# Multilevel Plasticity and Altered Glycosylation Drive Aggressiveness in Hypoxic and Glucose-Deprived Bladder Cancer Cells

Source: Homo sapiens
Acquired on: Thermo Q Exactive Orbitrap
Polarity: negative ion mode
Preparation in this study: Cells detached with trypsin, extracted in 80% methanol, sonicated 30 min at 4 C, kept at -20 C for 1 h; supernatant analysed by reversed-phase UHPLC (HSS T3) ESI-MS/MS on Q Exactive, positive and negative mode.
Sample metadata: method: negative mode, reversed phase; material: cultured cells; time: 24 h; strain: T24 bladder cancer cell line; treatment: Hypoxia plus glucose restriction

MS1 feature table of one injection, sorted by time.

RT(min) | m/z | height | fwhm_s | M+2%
10.99 | 112.9878 | 1.4e5 | 61 | -
11.01 | 162.9132 | 3.0e5 | 50 | -
11.01 | 235.9885 | 2.7e5 | 53 | -
11.01 | 301.2392 | 2.3e5 | 5 | -
11.01 | 129.9905 | 1.8e5 | 54 | -
11.01 | 196.8529 | 1.4e5 | 54 | -
11.01 | 117.9182 | 1.4e5 | 62 | -
11.01 | 112.9916 | 1.2e5 | 29 | -
11.01 | 98.6151 | 1.1e5 | 9 | -
11.01 | 262.0100 | 7.9e4 | 96 | -
11.01 | 147.9621 | 7.6e4 | 66 | -
11.01 | 151.0064 | 6.9e4 | 66 | -
11.01 | 146.9743 | 6.6e4 | 21 | -
11.01 | 98.6135 | 5.5e4 | 13 | -
11.01 | 98.7266 | 4.8e4 | 9 | -
11.01 | 150.0302 | 3.9e4 | 8 | -
11.01 | 208.9844 | 3.4e4 | 10 | -
11.01 | 248.9561 | 3.0e4 | 8 | -
11.03 | 151.0255 | 1.9e5 | 397 | -
11.03 | 340.2115 | 1.1e5 | 7 | -
11.03 | 200.0325 | 6.6e4 | 88 | -
11.03 | 216.8539 | 5.3e4 | 26 | -
11.03 | 198.8506 | 5.1e4 | 41 | -
11.03 | 93.0196 | 4.3e4 | 86 | -
11.03 | 252.9945 | 4.0e4 | 12 | -
11.06 | 125.8992 | 1.1e5 | 12 | -
11.06 | 134.8865 | 9.3e4 | 41 | -
11.06 | 146.9713 | 6.7e4 | 33 | -
11.06 | 116.9321 | 6.0e4 | 28 | -
11.06 | 141.9287 | 5.9e4 | 12 | -
11.06 | 237.0442 | 4.3e4 | 29 | -
11.06 | 175.9809 | 3.8e4 | 24 | -
11.06 | 264.9689 | 3.7e4 | 12 | -
11.06 | 274.9770 | 3.2e4 | 12 | -
11.08 | 112.9887 | 1.5e5 | 71 | -
11.08 | 574.9588 | 6.7e4 | 7 | -
11.08 | 279.1645 | 5.4e4 | 13 | -
11.10 | 165.9346 | 6.5e4 | 41 | -
11.10 | 468.9740 | 6.2e4 | 7 | -
11.10 | 137.9937 | 4.6e4 | 26 | -
11.10 | 117.9241 | 3.7e4 | 5 | -
11.10 | 130.9434 | 3.2e4 | 8 | -
11.12 | 112.9718 | 4.5e4 | 16 | -
11.14 | 167.9312 | 5.0e5 | 57 | -
11.14 | 152.0017 | 6.9e4 | 66 | -
11.14 | 160.9734 | 6.1e4 | 70 | -
11.14 | 118.0186 | 4.6e4 | 22 | -
11.17 | 227.9740 | 2.2e5 | 78 | -
11.17 | 194.8556 | 1.4e5 | 52 | -
11.17 | 134.8845 | 1.3e5 | 29 | -
11.17 | 112.9774 | 1.2e5 | 26 | -
11.17 | 366.2271 | 1.0e5 | 7 | -
11.17 | 598.5185 | 1.0e5 | 24 | -
11.17 | 562.3613 | 9.8e4 | 5 | -
11.17 | 362.2562 | 9.4e4 | 8 | -
11.17 | 149.0100 | 7.9e4 | 279 | -
11.17 | 465.2455 | 7.9e4 | 5 | -
11.17 | 170.9964 | 5.2e4 | 35 | -
11.17 | 181.0537 | 5.1e4 | 12 | -
11.17 | 185.0578 | 5.1e4 | 70 | -
11.17 | 119.9752 | 4.7e4 | 20 | -
11.17 | 748.5280 | 3.5e4 | 12 | -
11.17 | 190.0369 | 3.5e4 | 46 | -
11.19 | 317.2261 | 4.3e5 | 7 | 40
11.19 | 112.9981 | 3.0e5 | 21 | -
11.19 | 327.2550 | 2.8e5 | 8 | -
11.19 | 563.5061 | 2.7e5 | 5 | -
11.19 | 129.0185 | 2.3e5 | 117 | -
11.19 | 138.8893 | 1.6e5 | 80 | -
11.19 | 134.8885 | 1.4e5 | 29 | -
11.19 | 377.2377 | 1.2e5 | 5 | -
11.19 | 134.9029 | 1.2e5 | 22 | -
11.19 | 134.8893 | 1.0e5 | 55 | -
11.19 | 253.0760 | 9.2e4 | 77 | -
11.19 | 121.9432 | 9.0e4 | 73 | -
11.19 | 155.0206 | 8.1e4 | 25 | -
11.19 | 134.9355 | 7.9e4 | 42 | -
11.19 | 124.9831 | 7.7e4 | 54 | -
11.19 | 163.9114 | 7.5e4 | 42 | -
11.19 | 161.0575 | 7.1e4 | 89 | -
11.19 | 245.8954 | 7.0e4 | 55 | -
11.19 | 197.0123 | 6.0e4 | 31 | -
11.19 | 168.9807 | 6.0e4 | 28 | -
11.19 | 134.9104 | 6.0e4 | 18 | -
11.19 | 150.0415 | 5.6e4 | 49 | -
11.19 | 308.1594 | 5.4e4 | 41 | -
11.19 | 223.0648 | 5.0e4 | 29 | -
11.19 | 181.0174 | 4.9e4 | 13 | -
11.19 | 150.0302 | 3.5e4 | 7 | -
11.21 | 169.9283 | 1.7e5 | 54 | -
11.21 | 159.9783 | 5.6e4 | 55 | -
11.21 | 162.9025 | 5.5e4 | 49 | -
11.21 | 251.0600 | 3.7e4 | 21 | -
11.23 | 299.2599 | 1.8e5 | 10 | -
11.23 | 252.9946 | 5.3e4 | 22 | -
11.23 | 134.0352 | 4.8e4 | 139 | -
11.25 | 118.0114 | 6.0e4 | 13 | -
11.25 | 178.8398 | 4.4e4 | 34 | -
11.28 | 146.0053 | 1.3e5 | 16 | -
11.28 | 128.9960 | 7.6e4 | 21 | -
11.28 | 233.1551 | 5.2e4 | 38 | -
11.30 | 84.9501 | 3.8e5 | 62 | -
11.30 | 84.9895 | 2.4e5 | 71 | -
11.30 | 795.5531 | 2.0e5 | 60 | -
11.30 | 122.9749 | 1.8e5 | 64 | -
11.30 | 147.0306 | 1.4e5 | 292 | -
11.30 | 141.9320 | 5.3e4 | 38 | -
11.30 | 201.9060 | 4.5e4 | 30 | -
11.30 | 116.9232 | 4.5e4 | 28 | -
11.32 | 793.5379 | 4.9e5 | 60 | -
11.32 | 403.3076 | 3.6e5 | 5 | -
11.32 | 822.5725 | 3.1e5 | 58 | -
11.32 | 163.9077 | 2.4e5 | 68 | -
11.32 | 764.5585 | 1.7e5 | 66 | -
11.32 | 767.5217 | 1.6e5 | 66 | -
11.32 | 766.5179 | 1.3e5 | 64 | -
11.32 | 80.9157 | 7.9e4 | 54 | -
11.32 | 118.0078 | 7.7e4 | 31 | -
11.32 | 141.9287 | 7.6e4 | 10 | -
11.32 | 112.9523 | 7.1e4 | 63 | -
11.32 | 807.5522 | 7.0e4 | 58 | -
11.32 | 203.8185 | 6.7e4 | 82 | -
11.32 | 125.9327 | 6.3e4 | 30 | -
11.32 | 868.5555 | 5.4e4 | 17 | -
11.32 | 116.9325 | 4.7e4 | 16 | -
11.34 | 110.9747 | 9.2e4 | 66 | -
11.34 | 150.9978 | 8.9e4 | 62 | -
11.34 | 297.9857 | 5.6e4 | 11 | -
11.34 | 313.0980 | 4.7e4 | 14 | -
11.34 | 267.0916 | 4.4e4 | 13 | -
11.34 | 167.0379 | 4.2e4 | 35 | -
11.36 | 243.8998 | 1.5e5 | 59 | -
11.36 | 112.9788 | 1.1e5 | 33 | -
11.36 | 275.1696 | 1.1e5 | 10 | -
11.36 | 167.0015 | 6.8e4 | 47 | -
11.36 | 153.0220 | 5.2e4 | 47 | -
11.36 | 112.0143 | 4.9e4 | 46 | -
11.36 | 225.0077 | 4.2e4 | 22 | -
11.36 | 136.9736 | 4.1e4 | 21 | -
11.38 | 307.2651 | 3.8e5 | 7 | -
11.38 | 248.9511 | 6.3e4 | 33 | -
11.38 | 195.0333 | 6.1e4 | 35 | -
11.38 | 226.8250 | 4.8e4 | 28 | -
11.38 | 125.9203 | 4.8e4 | 26 | -
11.38 | 788.5257 | 4.7e4 | 17 | -
11.38 | 262.8291 | 4.4e4 | 11 | -
11.41 | 125.8993 | 1.5e5 | 29 | -
11.41 | 145.0261 | 7.8e4 | 319 | -
11.41 | 141.9135 | 5.9e4 | 35 | -
11.41 | 830.5934 | 5.0e4 | 17 | -
11.41 | 738.5427 | 4.7e4 | 14 | -
11.43 | 162.9394 | 2.4e5 | 67 | -
11.43 | 118.9916 | 1.8e5 | 80 | -
11.43 | 269.2493 | 1.4e5 | 8 | -
11.43 | 146.9606 | 1.0e5 | 22 | -
11.43 | 141.9183 | 9.0e4 | 24 | -
11.43 | 178.9769 | 8.0e4 | 65 | -
11.43 | 118.0225 | 7.6e4 | 22 | -
11.43 | 141.9329 | 5.7e4 | 14 | -
11.43 | 185.0326 | 5.1e4 | 38 | -
11.43 | 217.8492 | 5.0e4 | 16 | -
11.43 | 146.9865 | 4.6e4 | 18 | -
11.43 | 134.0352 | 3.7e4 | 9 | -
11.45 | 248.9684 | 2.0e5 | 28 | -
11.45 | 146.0203 | 1.5e5 | 24 | -
11.45 | 146.0023 | 1.0e5 | 28 | -
11.45 | 175.8576 | 5.3e4 | 16 | -
11.45 | 248.9561 | 5.2e4 | 17 | -
11.45 | 175.9808 | 4.8e4 | 17 | -
11.45 | 148.9985 | 3.9e4 | 18 | -
11.47 | 244.9858 | 1.1e5 | 58 | -
11.47 | 248.9859 | 8.5e4 | 28 | -
11.47 | 779.5577 | 5.6e4 | 56 | -
11.49 | 819.5537 | 4.1e5 | 54 | -
11.49 | 847.5849 | 2.7e5 | 58 | -
11.49 | 110.0067 | 1.2e5 | 41 | -
11.49 | 188.0211 | 9.4e4 | 62 | -
11.49 | 722.5152 | 6.5e4 | 29 | -
11.49 | 119.0242 | 6.2e4 | 60 | -
11.49 | 485.2839 | 5.5e4 | 58 | -
11.49 | 122.0351 | 4.1e4 | 12 | -
11.52 | 145.9907 | 8.3e4 | 22 | -
11.52 | 849.5961 | 7.8e4 | 60 | -
11.52 | 867.5531 | 7.6e4 | 38 | -
11.52 | 146.0259 | 7.1e4 | 14 | -
11.54 | 1034.6801 | 2.9e5 | 8 | -
11.54 | 131.0356 | 2.2e5 | 331 | -
11.54 | 279.1644 | 1.8e5 | 8 | -
11.54 | 137.9660 | 1.1e5 | 42 | -
11.54 | 114.9253 | 9.5e4 | 47 | -
11.54 | 179.8834 | 6.4e4 | 26 | -
11.54 | 73.9694 | 4.8e4 | 24 | -
11.54 | 777.5495 | 4.5e4 | 17 | -
11.54 | 116.9225 | 4.2e4 | 9 | -
11.56 | 123.0191 | 3.8e5 | 43 | -
11.56 | 110.9991 | 3.3e5 | 37 | -
11.56 | 124.9541 | 2.2e5 | 55 | -
11.56 | 346.8727 | 2.1e5 | 63 | -
11.56 | 213.9639 | 1.4e5 | 35 | -
11.56 | 165.9055 | 1.3e5 | 75 | -
11.56 | 145.0514 | 8.3e4 | 58 | -
11.56 | 148.0254 | 7.0e4 | 68 | -
11.56 | 164.9858 | 6.2e4 | 51 | -
11.56 | 128.9956 | 5.9e4 | 5 | -
11.56 | 155.9236 | 5.8e4 | 45 | -
11.58 | 112.9981 | 4.2e5 | 18 | -
11.58 | 85.9985 | 3.6e5 | 33 | -
11.58 | 200.0213 | 2.8e5 | 28 | -
11.58 | 161.0100 | 2.2e5 | 48 | -
11.58 | 98.9480 | 2.0e5 | 42 | -
11.58 | 158.9182 | 1.6e5 | 26 | -
11.58 | 141.9171 | 1.5e5 | 29 | -
11.58 | 348.8704 | 1.4e5 | 67 | -
11.58 | 158.9587 | 1.4e5 | 59 | -
11.58 | 118.0193 | 1.2e5 | 35 | -
11.58 | 141.9288 | 1.2e5 | 21 | -
11.58 | 848.5883 | 1.1e5 | 60 | -
11.58 | 107.9552 | 1.1e5 | 54 | -
11.58 | 276.9947 | 1.1e5 | 38 | -
11.58 | 151.0142 | 1.0e5 | 37 | -
11.58 | 125.9327 | 9.4e4 | 13 | -
11.58 | 174.0418 | 9.1e4 | 326 | -
11.58 | 768.5215 | 9.0e4 | 59 | -
11.58 | 161.0210 | 8.2e4 | 43 | -
11.58 | 137.9937 | 7.9e4 | 34 | -
11.58 | 194.9885 | 7.4e4 | 71 | -
11.58 | 101.9822 | 7.1e4 | 56 | -
11.58 | 156.0309 | 7.0e4 | 33 | -
11.58 | 305.0711 | 5.9e4 | 30 | -
11.58 | 171.0308 | 4.7e4 | 17 | -
11.58 | 208.0376 | 4.7e4 | 12 | -
11.60 | 133.9988 | 4.1e5 | 35 | -
11.60 | 176.0210 | 2.7e5 | 35 | -
11.60 | 133.0150 | 1.4e5 | 51 | -
11.60 | 107.0354 | 1.3e5 | 62 | -
11.60 | 248.9869 | 1.2e5 | 20 | -
11.60 | 97.9303 | 1.0e5 | 22 | -
11.60 | 119.0009 | 9.5e4 | 33 | -
11.60 | 152.0094 | 9.0e4 | 43 | -
11.60 | 131.0229 | 8.9e4 | 48 | -
11.60 | 195.9218 | 8.8e4 | 10 | -
11.60 | 168.0199 | 7.4e4 | 16 | -
11.60 | 163.0255 | 7.0e4 | 90 | -
11.60 | 212.9792 | 6.8e4 | 56 | -
11.60 | 207.9875 | 6.4e4 | 45 | -
11.60 | 128.0093 | 5.1e4 | 38 | -
11.60 | 196.0264 | 5.1e4 | 21 | -
11.60 | 221.0126 | 4.9e4 | 18 | -
11.60 | 248.9913 | 4.3e4 | 12 | -
11.62 | 226.9975 | 5.7e5 | 55 | -
11.62 | 121.0035 | 5.7e5 | 25 | -
11.62 | 149.9760 | 5.0e5 | 16 | -
11.62 | 160.0021 | 3.8e5 | 29 | -
11.62 | 160.0259 | 2.4e5 | 289 | -
11.62 | 269.2494 | 2.2e5 | 7 | -
11.62 | 218.9062 | 2.2e5 | 14 | -
11.62 | 191.8921 | 2.1e5 | 33 | -
11.62 | 223.9848 | 1.7e5 | 42 | -
11.62 | 184.0374 | 1.5e5 | 110 | -
11.62 | 197.9211 | 1.4e5 | 14 | -
11.62 | 235.9956 | 1.4e5 | 371 | -
11.62 | 158.9867 | 1.2e5 | 24 | -
11.62 | 249.9708 | 1.2e5 | 43 | -
11.62 | 160.0146 | 1.1e5 | 31 | -
11.62 | 101.9233 | 9.7e4 | 25 | -
11.62 | 188.9354 | 9.4e4 | 46 | -
11.62 | 135.0192 | 9.3e4 | 35 | -
11.62 | 186.9142 | 9.3e4 | 38 | -
11.62 | 175.0258 | 8.9e4 | 38 | -
11.62 | 202.0370 | 8.8e4 | 16 | -
11.62 | 371.8772 | 8.7e4 | 38 | -
11.62 | 169.0263 | 8.3e4 | 68 | -
11.62 | 180.0159 | 8.2e4 | 35 | -
11.62 | 154.9837 | 8.2e4 | 24 | -
11.62 | 215.9831 | 7.8e4 | 43 | -
11.62 | 222.8562 | 7.8e4 | 24 | -
11.62 | 101.9217 | 7.6e4 | 45 | -
11.62 | 195.0696 | 7.2e4 | 52 | -
11.62 | 257.9399 | 7.1e4 | 88 | -
11.62 | 224.8561 | 7.0e4 | 24 | -
11.62 | 101.9468 | 6.5e4 | 20 | -
11.62 | 251.0091 | 6.4e4 | 34 | -
11.62 | 239.8225 | 6.3e4 | 10 | -
11.62 | 173.0101 | 6.1e4 | 30 | -
11.62 | 171.9000 | 5.7e4 | 42 | -
11.62 | 131.9148 | 5.6e4 | 17 | -
11.62 | 106.0037 | 5.6e4 | 26 | -
11.62 | 138.9598 | 5.0e4 | 9 | -
11.62 | 97.9329 | 4.7e4 | 9 | -
11.65 | 236.9796 | 5.5e5 | 56 | -
11.65 | 117.0198 | 5.0e5 | 73 | -
11.65 | 146.0040 | 4.3e5 | 22 | -
11.65 | 119.0120 | 3.5e5 | 25 | -
11.65 | 100.9249 | 3.4e5 | 33 | -
11.65 | 162.9818 | 3.3e5 | 72 | -
11.65 | 132.0196 | 2.9e5 | 34 | -
11.65 | 144.0197 | 2.7e5 | 22 | -
11.65 | 145.9914 | 2.7e5 | 4 | -
11.65 | 103.9199 | 2.5e5 | 37 | -
11.65 | 141.0200 | 2.4e5 | 25 | -
11.65 | 196.0107 | 2.4e5 | 37 | -
11.65 | 211.9879 | 2.3e5 | 34 | -
11.65 | 186.0166 | 2.0e5 | 18 | -
11.65 | 369.8790 | 1.9e5 | 25 | -
11.65 | 131.9895 | 1.6e5 | 46 | -
11.65 | 202.9773 | 1.6e5 | 18 | -
11.65 | 85.0032 | 1.5e5 | 69 | -
11.65 | 223.8646 | 1.5e5 | 22 | -
11.65 | 291.9278 | 1.5e5 | 22 | -
11.65 | 206.9886 | 1.4e5 | 25 | -
11.65 | 219.9841 | 1.2e5 | 17 | -
11.65 | 183.0307 | 1.2e5 | 30 | -
11.65 | 116.0246 | 1.2e5 | 35 | -
11.65 | 136.9848 | 1.1e5 | 29 | -
11.65 | 197.0080 | 1.0e5 | 13 | -
11.65 | 176.0097 | 9.9e4 | 37 | -
11.65 | 182.8742 | 9.8e4 | 55 | -
11.65 | 230.9867 | 9.5e4 | 33 | -
11.65 | 180.9889 | 9.2e4 | 70 | -
11.65 | 110.9332 | 8.9e4 | 30 | -
11.65 | 434.2382 | 8.6e4 | 7 | -
11.65 | 208.9842 | 8.5e4 | 31 | -
11.65 | 156.9910 | 8.2e4 | 28 | -
11.65 | 121.0147 | 8.1e4 | 203 | -
11.65 | 252.9745 | 8.0e4 | 21 | -
11.65 | 233.0332 | 7.7e4 | 38 | -
11.65 | 155.0357 | 7.6e4 | 14 | -
11.65 | 128.9958 | 7.1e4 | 8 | -
11.65 | 184.0151 | 6.8e4 | 27 | -
11.65 | 163.0026 | 6.2e4 | 21 | -
11.65 | 373.0973 | 5.8e4 | 31 | -
11.65 | 199.8496 | 5.4e4 | 38 | -
11.65 | 268.9843 | 5.4e4 | 16 | -
11.65 | 102.0087 | 5.3e4 | 16 | -
11.65 | 199.0373 | 5.1e4 | 20 | -
11.65 | 788.5248 | 4.7e4 | 35 | -
11.67 | 251.0963 | 5.1e5 | 17 | -
11.67 | 126.9042 | 3.9e5 | 35 | -
11.67 | 146.0054 | 3.7e5 | 12 | -
11.67 | 146.0161 | 3.5e5 | 20 | -
11.67 | 236.0966 | 3.3e5 | 17 | -
11.67 | 174.9820 | 2.9e5 | 21 | -
11.67 | 209.0853 | 2.9e5 | 20 | -
11.67 | 146.0576 | 2.5e5 | 10 | -
11.67 | 268.0513 | 2.5e5 | 17 | -
11.67 | 170.0103 | 2.5e5 | 18 | -
11.67 | 252.0732 | 2.4e5 | 17 | -
11.67 | 123.9728 | 2.2e5 | 21 | -
11.67 | 258.9816 | 2.1e5 | 16 | -
11.67 | 146.0302 | 1.8e5 | 7 | -
11.67 | 347.9906 | 1.7e5 | 16 | -
11.67 | 168.9888 | 1.6e5 | 66 | -
11.67 | 426.9690 | 1.4e5 | 16 | -
11.67 | 183.0421 | 1.4e5 | 26 | -
11.67 | 186.9819 | 1.3e5 | 29 | -
11.67 | 274.9767 | 1.3e5 | 13 | -
11.67 | 336.9739 | 1.2e5 | 16 | -
11.67 | 186.0249 | 1.2e5 | 37 | -
11.67 | 194.0105 | 1.2e5 | 16 | -
11.67 | 197.0329 | 1.1e5 | 22 | -
11.67 | 177.0163 | 1.0e5 | 35 | -
11.67 | 358.9750 | 1.0e5 | 26 | -
11.67 | 160.9960 | 9.4e4 | 18 | -
11.67 | 212.0328 | 9.1e4 | 59 | -
11.67 | 189.0051 | 8.8e4 | 10 | -
11.67 | 164.9801 | 8.5e4 | 16 | -
11.67 | 151.0506 | 8.5e4 | 42 | -
11.67 | 100.9451 | 8.1e4 | 54 | -
11.67 | 102.9225 | 7.9e4 | 39 | -
11.67 | 94.0148 | 7.4e4 | 33 | -
11.67 | 280.9835 | 7.0e4 | 18 | -
11.67 | 194.0218 | 6.9e4 | 14 | -
11.67 | 192.0314 | 6.8e4 | 12 | -
11.67 | 337.1702 | 6.8e4 | 18 | -
11.67 | 281.9814 | 6.6e4 | 16 | -
11.67 | 185.0103 | 6.1e4 | 22 | -
11.67 | 315.9833 | 5.8e4 | 10 | -
11.67 | 204.0665 | 5.5e4 | 18 | -
11.67 | 235.0649 | 5.5e4 | 24 | -
11.67 | 125.9657 | 5.4e4 | 20 | -
11.67 | 255.9506 | 5.0e4 | 14 | -
11.67 | 108.9897 | 4.6e4 | 13 | -
11.67 | 738.5418 | 4.5e4 | 17 | -
11.69 | 105.9192 | 5.7e5 | 39 | -
11.69 | 351.1857 | 5.1e5 | 18 | -
11.69 | 118.0177 | 2.3e5 | 12 | -
11.69 | 820.5595 | 2.1e5 | 67 | -
11.69 | 223.1012 | 1.9e5 | 9 | -
11.69 | 159.0306 | 1.8e5 | 59 | -
11.69 | 147.9967 | 8.3e4 | 25 | -
11.69 | 237.1170 | 7.2e4 | 10 | -
11.69 | 141.9682 | 7.0e4 | 30 | -
11.69 | 251.1329 | 6.7e4 | 14 | -
11.69 | 255.8369 | 6.7e4 | 34 | -
11.69 | 133.0011 | 5.8e4 | 12 | -
11.69 | 211.0265 | 5.2e4 | 16 | -
11.69 | 474.9644 | 4.8e4 | 7 | -
11.69 | 222.0060 | 4.3e4 | 7 | -
11.71 | 794.5458 | 3.1e5 | 75 | -
11.71 | 107.9194 | 1.2e5 | 38 | -
